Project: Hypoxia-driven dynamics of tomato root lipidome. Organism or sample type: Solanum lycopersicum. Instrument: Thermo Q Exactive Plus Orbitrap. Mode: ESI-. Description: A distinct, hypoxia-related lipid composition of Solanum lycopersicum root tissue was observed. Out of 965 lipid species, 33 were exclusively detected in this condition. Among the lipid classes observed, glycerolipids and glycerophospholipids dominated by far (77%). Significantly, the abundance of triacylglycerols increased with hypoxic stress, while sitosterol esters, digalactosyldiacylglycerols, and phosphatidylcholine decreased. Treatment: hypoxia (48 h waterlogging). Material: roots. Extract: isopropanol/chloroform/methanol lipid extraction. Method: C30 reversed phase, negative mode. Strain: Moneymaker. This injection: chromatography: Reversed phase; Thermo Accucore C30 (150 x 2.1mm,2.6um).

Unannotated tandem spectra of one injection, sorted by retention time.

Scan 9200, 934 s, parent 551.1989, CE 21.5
# High
112.9842
# Low
56.9232, 63.0869, 68.9943, 91.1101, 116.0992, 165.1399, 216.1390, 322.3055, 367.3227

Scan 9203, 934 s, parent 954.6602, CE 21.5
# High
736.4929
# Mid
149.9360, 193.9262, 277.2176, 279.2334
# Low
98.9568, 146.9225, 147.9211, 148.9178, 184.8806, 186.1791, 192.9272, 194.9236, 393.8661, 474.2637, 566.4088

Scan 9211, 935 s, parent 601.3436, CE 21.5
# High
565.3669
# Low
62.0756, 150.0185, 519.3231, 519.8432, 565.2751, 565.4573

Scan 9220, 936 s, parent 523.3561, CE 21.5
# High
523.3560
# Low
50.5534, 58.1517, 63.0429, 65.1843, 66.4701, 71.1979, 71.2018, 80.8195, 110.5024, 172.4261, 215.5471

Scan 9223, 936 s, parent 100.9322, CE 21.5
# High
100.9322
# Mid
99.9243, 100.9246
# Low
101.0231

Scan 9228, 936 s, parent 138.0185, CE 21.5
# High
138.0185
# Mid
70.3994
# Low
58.7536, 70.4035, 81.3696, 84.3570, 90.2772, 108.0202, 111.0074

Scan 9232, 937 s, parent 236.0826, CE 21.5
# High
176.0245, 178.0399
# Mid
103.9189, 174.0084, 236.0829
# Low
79.8785, 90.1162, 91.9299, 145.9296, 186.0667, 190.9283

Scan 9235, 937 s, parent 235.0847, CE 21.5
# High
90.9321, 145.0158, 146.9587
# Mid
102.9321, 103.9190, 219.2576, 219.2779

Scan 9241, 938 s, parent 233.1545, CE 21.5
# High
233.1541
# Low
83.0485, 100.9240, 159.0648, 188.9411

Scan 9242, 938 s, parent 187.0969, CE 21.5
# High
187.0969
# Mid
125.0959
# Low
57.9453, 59.0122, 99.9245, 126.0991, 142.8971, 143.8977, 158.8917, 159.8929, 169.0856

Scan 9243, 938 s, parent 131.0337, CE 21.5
# High
85.0644, 87.0438, 113.9249
# Mid
99.9241, 131.0335

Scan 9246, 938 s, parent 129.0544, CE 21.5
# High
84.9835, 85.0280
# Mid
99.9246, 101.0232, 108.9447

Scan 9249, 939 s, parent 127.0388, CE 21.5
# High
69.0073, 69.0116
# Mid
83.0488
# Low
104.9270, 127.0389

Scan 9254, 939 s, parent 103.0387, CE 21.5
# High
57.0331
# Mid
59.0486, 103.0386
# Low
61.9371, 100.9245

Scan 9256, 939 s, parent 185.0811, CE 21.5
# High
140.8987, 141.0910, 156.8939, 185.0816
# Mid
71.0486, 71.0528, 125.0961
# Low
52.9978, 93.9532, 95.0496, 97.0644, 142.0939

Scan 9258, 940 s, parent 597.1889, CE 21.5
# High
158.9745
# Mid
115.9195
# Low
68.9945, 93.8862, 100.9321, 112.9841, 224.7643, 243.2342, 388.8361, 422.9242

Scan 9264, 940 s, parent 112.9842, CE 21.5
# High
68.9943
# Low
59.0488, 71.0866, 112.9843

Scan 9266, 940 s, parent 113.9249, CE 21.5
# High
68.9943, 69.9976
# Mid
113.9248
# Low
57.0331, 97.9299

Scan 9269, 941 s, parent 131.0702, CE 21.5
# High
87.0436, 113.9250, 131.0696
# Mid
85.0645, 99.9244

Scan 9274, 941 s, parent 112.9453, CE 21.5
# High
68.9942
# Low
59.0487, 69.5810, 69.5854

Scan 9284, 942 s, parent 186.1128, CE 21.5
# High
125.0958, 186.1127
# Low
54.9277, 140.9777, 142.1221, 142.8975, 153.0391, 158.8921

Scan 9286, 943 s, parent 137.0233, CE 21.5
# High
93.0331, 137.0232
# Mid
108.0203

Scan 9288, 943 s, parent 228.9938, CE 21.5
# High
182.9875, 196.9151
# Mid
112.9840, 188.8608
# Low
53.0152, 60.0324

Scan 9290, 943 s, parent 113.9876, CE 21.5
# High
68.9943, 69.9976
# Mid
113.9877
# Low
59.0487, 97.9299, 98.8738

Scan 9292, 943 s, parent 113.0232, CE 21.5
# High
68.9943
# Low
59.0488, 70.0680

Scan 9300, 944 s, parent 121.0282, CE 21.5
# High
121.0282
# Low
65.0747, 89.8757, 94.0283

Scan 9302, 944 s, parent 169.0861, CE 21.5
# High
69.0562, 125.0959
# Mid
69.0519, 169.0859
# Low
71.0488, 90.0713, 97.0643, 113.0277, 117.1512, 123.0803, 125.0596, 148.8953

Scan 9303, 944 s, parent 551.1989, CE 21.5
# High
112.9842
# Low
68.9942, 165.0454, 466.9948, 477.7394

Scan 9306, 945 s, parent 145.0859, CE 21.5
# High
115.9194
# Mid
100.9322
# Low
83.0487, 99.0800, 99.9242, 101.0594, 101.9322, 107.9244, 116.9193, 116.9272, 145.0860

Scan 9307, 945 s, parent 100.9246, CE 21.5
# High
100.9246
# Low
57.0328

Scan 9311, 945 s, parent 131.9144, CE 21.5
# High
115.9194
# Low
57.9239, 71.0856, 71.0896, 99.9243, 100.9322

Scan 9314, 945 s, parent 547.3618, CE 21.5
# High
112.9843
# Low
68.9942, 78.0711, 300.9199, 315.9768

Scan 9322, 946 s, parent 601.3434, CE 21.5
# High
565.3666
# Low
62.8198, 70.8376, 70.8418, 76.6323, 105.0552, 189.2404

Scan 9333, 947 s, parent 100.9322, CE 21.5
# High
100.9322
# Mid
99.9244, 100.9246
# Low
100.9024

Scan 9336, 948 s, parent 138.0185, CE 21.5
# High
138.0185
# Low
57.9172, 95.0216, 108.0203, 133.9064

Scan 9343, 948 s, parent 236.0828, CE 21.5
# High
70.0077, 176.0244, 178.0399
# Mid
70.0120, 91.9298, 103.9189, 145.9301, 174.0086, 190.9286, 236.0836
# Low
59.9943, 74.8971, 90.9325, 135.9923, 203.9621, 214.2532, 223.7646

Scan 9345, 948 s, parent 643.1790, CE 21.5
# High
69.9907, 158.9744
# Mid
115.9194
# Low
72.8923, 100.9322, 235.2930

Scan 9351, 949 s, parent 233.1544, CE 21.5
# High
233.1541
# Low
159.0648, 188.9432

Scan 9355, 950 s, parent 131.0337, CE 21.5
# High
87.0436, 113.9250
# Mid
85.0646, 99.9244, 131.0338
# Low
59.0124

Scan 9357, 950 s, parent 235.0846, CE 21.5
# High
145.0157
# Mid
90.9321, 95.8928, 98.9474, 102.9317, 103.9186, 128.9847, 146.9586, 202.9391
# Low
172.1332
